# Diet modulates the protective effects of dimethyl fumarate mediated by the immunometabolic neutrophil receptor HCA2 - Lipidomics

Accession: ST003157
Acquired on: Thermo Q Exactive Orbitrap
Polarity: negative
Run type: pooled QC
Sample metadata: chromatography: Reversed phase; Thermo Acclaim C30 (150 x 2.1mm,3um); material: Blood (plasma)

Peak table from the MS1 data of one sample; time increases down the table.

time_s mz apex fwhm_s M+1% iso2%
76 478.7077 4.3e5 8 - -
76 462.7335 4.2e5 8 - -
76 596.6219 4.2e5 8 - -
76 452.7046 4.0e5 8 - -
76 1343.7143 3.9e5 12 - -
76 1211.6378 3.4e5 10 - -
76 510.6634 3.3e5 8 - -
76 464.7302 3.0e5 8 - -
76 548.6917 3.0e5 8 - -
76 454.7018 2.4e5 8 - -
78 395.0955 3.1e5 12 - -
78 1389.7425 2.4e5 12 - -
81 321.0431 4.1e5 13 - -
81 1563.8446 3.0e5 12 - -
81 574.2387 2.8e5 10 - -
81 333.0066 2.5e5 10 - -
81 1300.6921 2.1e5 12 - -
83 428.1110 3.6e5 12 - -
83 357.0288 3.5e5 26 - -
83 281.1389 2.6e5 12 - -
83 305.9174 1.5e5 12 - -
86 582.2715 5.4e5 11 - -
86 335.0470 5.4e5 16 - -
86 352.9964 3.0e5 11 - -
86 329.0384 1.9e5 11 - -
86 373.0025 1.7e5 23 - -
86 366.9855 1.7e5 18 - -
86 298.0091 9.6e4 22 - -
89 347.0027 4.2e5 16 - -
89 449.2754 2.6e5 9 - -
89 496.2734 2.1e5 14 - -
89 351.0210 1.3e5 22 - -
92 439.2464 5.3e5 14 - -
92 283.1547 4.4e5 16 - -
92 279.1270 1.9e5 9 - -
92 403.2694 8.9e4 19 - -
93 303.9204 3.9e5 14 - -
93 665.0868 1.8e5 17 - -
93 703.0374 1.3e5 25 - -
95 497.1669 4.0e5 11 25 -
